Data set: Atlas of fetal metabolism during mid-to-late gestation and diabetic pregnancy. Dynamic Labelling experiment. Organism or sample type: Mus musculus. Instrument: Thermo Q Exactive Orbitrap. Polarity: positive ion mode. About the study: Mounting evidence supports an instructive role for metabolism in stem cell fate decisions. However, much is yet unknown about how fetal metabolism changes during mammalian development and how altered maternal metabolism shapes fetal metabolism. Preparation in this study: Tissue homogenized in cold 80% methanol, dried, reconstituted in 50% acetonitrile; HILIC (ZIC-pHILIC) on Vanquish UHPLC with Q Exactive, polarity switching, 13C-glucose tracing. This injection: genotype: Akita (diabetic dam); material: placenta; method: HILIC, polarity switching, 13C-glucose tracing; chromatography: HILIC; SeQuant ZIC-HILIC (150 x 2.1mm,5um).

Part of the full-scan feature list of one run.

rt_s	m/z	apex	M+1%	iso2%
1384	238.1792	6.6e4	-	-
1384	279.1579	6.5e4	-	-
1384	163.0748	6.4e4	-	-
1384	250.1767	6.2e4	-	-
1384	173.1167	6.0e4	-	-
1384	117.0698	5.4e4	-	-
1384	211.1686	4.8e4	-	-
1384	170.1170	4.7e4	-	-
1384	153.0905	4.2e4	-	-
1384	194.1142	4.2e4	-	-
1384	193.1581	4.2e4	-	-
1384	280.2624	3.9e4	-	-
1384	318.2989	3.6e4	-	-
1384	146.9799	3.3e4	-	-
1384	135.0800	3.1e4	-	-
1384	335.1237	3.0e4	-	-
1384	142.1223	2.9e4	-	-
1384	219.0983	2.9e4	-	-
1384	272.2573	2.9e4	-	-
1384	214.1792	2.7e4	-	-
1384	381.2958	2.7e4	-	-
1384	175.1475	2.6e4	-	-
1384	119.0854	2.5e4	-	-
1384	198.1846	2.4e4	-	-
1384	200.1639	2.4e4	-	-
1384	197.1530	2.3e4	-	-
1384	177.0540	2.2e4	-	-
1384	125.0960	2.2e4	-	-
1384	137.0956	2.2e4	-	-
1384	123.1167	2.0e4	-	-
1384	107.0856	1.7e4	-	-
1384	226.1793	1.6e4	-	-
1384	209.1531	1.4e4	-	-
1384	197.1277	1.4e4	-	-
1384	151.1113	1.4e4	-	-
1384	162.9529	1.3e4	-	-
1384	183.1010	1.3e4	-	-
1384	121.9660	1.3e4	-	-
1384	256.2260	1.3e4	-	-
1384	141.0906	1.3e4	-	-
